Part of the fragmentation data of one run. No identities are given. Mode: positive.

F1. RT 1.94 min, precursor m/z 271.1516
Product m/z	I [%]
123.0657	12
165.0891	100
166.0912	24
179.1001	29

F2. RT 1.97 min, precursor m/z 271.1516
Product m/z	I [%]
165.0885	82
181.1121	11
195.0704	15
195.0978	100
195.1317	6
195.8256	5
240.1701	6
241.1375	9

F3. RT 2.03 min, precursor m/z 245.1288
Product m/z	I [%]
120.0811	51
189.1405	6
217.1362	23
218.1360	4
245.1306	100

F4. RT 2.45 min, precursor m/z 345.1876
Product m/z	I [%]
161.1413	6
177.0934	21
207.0971	100
207.9923	16
232.0977	11
239.1243	60
239.1684	7
253.1309	37
283.1524	35
315.1742	39

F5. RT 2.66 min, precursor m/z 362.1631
Product m/z	I [%]
116.0700	100
204.0709	16
213.1183	46
228.0684	25
246.0754	73
264.0967	24
264.3043	20
320.1359	11
346.1358	41
362.1648	49

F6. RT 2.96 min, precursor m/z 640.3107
Product m/z	I [%]
109.0614	70
482.2072	34
524.2812	27
564.2481	26
574.2787	28
586.2642	33
587.2791	23
604.2946	59
605.2900	28
640.3108	100

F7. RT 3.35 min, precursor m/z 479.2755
Product m/z	I [%]
111.1165	100
111.1514	11
138.0638	31
165.0905	31
169.0822	39
170.0883	59
183.0978	15
324.1739	11
341.9277	5
342.7131	9

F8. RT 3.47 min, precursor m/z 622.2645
Product m/z	I [%]
204.1427	9
273.0650	14
394.1215	9
500.1886	7
503.1807	9
521.1969	6
540.2039	6
604.2532	11
605.2492	4
622.2635	100

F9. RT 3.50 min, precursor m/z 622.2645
Product m/z	I [%]
123.0818	16
151.0754	100
153.0866	19
163.1116	13
179.1091	15
394.1303	21
496.1642	12
586.2323	21
605.2565	33
622.2578	41

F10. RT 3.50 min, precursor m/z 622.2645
Product m/z	I [%]
109.0646	54
111.0781	41
115.0525	47
123.0777	100
147.0804	41
177.1253	34
237.1221	65
273.0606	64
367.1393	45
414.1989	28

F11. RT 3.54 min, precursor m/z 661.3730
Product m/z	I [%]
163.0723	14
177.0871	100
178.0897	14
207.0980	96
207.1460	7
253.1450	9

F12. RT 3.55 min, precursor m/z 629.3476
Product m/z	I [%]
207.0965	34
212.0149	17
283.1478	100
283.1931	8
283.7663	41
284.1545	23
315.1775	86
315.2520	11
315.2890	8
626.1753	9

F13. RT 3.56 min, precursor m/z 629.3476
Product m/z	I [%]
204.9958	8
206.0139	8
207.1010	77
208.1000	6
282.1880	11
283.1526	100
283.3163	7
284.1351	17
314.2087	13
600.4963	9

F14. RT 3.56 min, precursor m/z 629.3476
Product m/z	I [%]
177.0873	100
207.0971	83
207.1463	4
253.1385	27
283.1425	10
411.2437	4

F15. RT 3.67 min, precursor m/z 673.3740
Product m/z	I [%]
207.0940	33
207.1242	6
283.0907	12
283.1500	79
357.1106	5
359.2055	51
359.9501	7
360.2002	6
360.2713	4
673.3756	100

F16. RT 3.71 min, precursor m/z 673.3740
Product m/z	I [%]
283.1494	58
283.2112	5
329.1772	11
329.8749	6
357.3571	10
357.3803	5
359.2059	36
359.7059	5
597.3239	14
673.3692	100

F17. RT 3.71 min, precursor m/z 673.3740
Product m/z	I [%]
207.0972	60
283.1502	100
357.9592	4
359.2037	99
359.3517	4
360.2049	10

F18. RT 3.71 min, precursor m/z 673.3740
Product m/z	I [%]
176.1833	7
177.0885	100
205.9711	5
207.0981	94
253.1414	24
283.1517	33
283.1816	7
359.2017	6

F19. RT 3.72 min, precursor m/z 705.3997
Product m/z	I [%]
177.0834	10
207.0970	15
253.1446	6
283.1504	100
359.2038	48
673.3658	20

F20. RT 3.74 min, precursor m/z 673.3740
Product m/z	I [%]
116.8427	4
207.1003	10
283.1501	100
284.1192	13
329.1865	12
359.1122	7
359.2028	18
359.2365	7
359.2705	7

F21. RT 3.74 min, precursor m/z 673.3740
Product m/z	I [%]
177.0889	100
177.1254	6
178.0895	17
206.0809	5
207.0929	17
253.1414	12
283.1514	9

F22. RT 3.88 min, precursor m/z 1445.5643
Product m/z	I [%]
324.2645	18
734.1754	6
734.2794	65
734.7967	6
735.2750	17
736.1923	3
1436.6534	3
1445.5591	100

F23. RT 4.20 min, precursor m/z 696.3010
Product m/z	I [%]
153.0928	13
328.0851	8
587.2560	9
604.2491	23
659.7271	11
660.1115	10
664.2781	100
665.0387	8
665.2742	33
696.3088	14

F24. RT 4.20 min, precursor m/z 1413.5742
Product m/z	I [%]
718.2822	100
719.2846	21
743.6223	5
1403.8527	5
1404.2063	6
1413.5654	86

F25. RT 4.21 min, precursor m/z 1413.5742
Product m/z	I [%]
718.2820	100
719.2847	19
1413.5687	16

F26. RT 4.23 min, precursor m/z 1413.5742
Product m/z	I [%]
718.1952	4
718.2792	100
718.3832	5
719.2861	22
719.3647	5
1413.5598	23

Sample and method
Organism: Salinispora arenicola
Instrument: 6520 Quadrupole Time-of-Flight LC/MS
Extract: ethyl acetate
Medium: A1 medium
Strain: CNH_643
Setting: isolation site: Sea of Cortez
Time: day 12
Study: Salinispora chemotyping project
Accession: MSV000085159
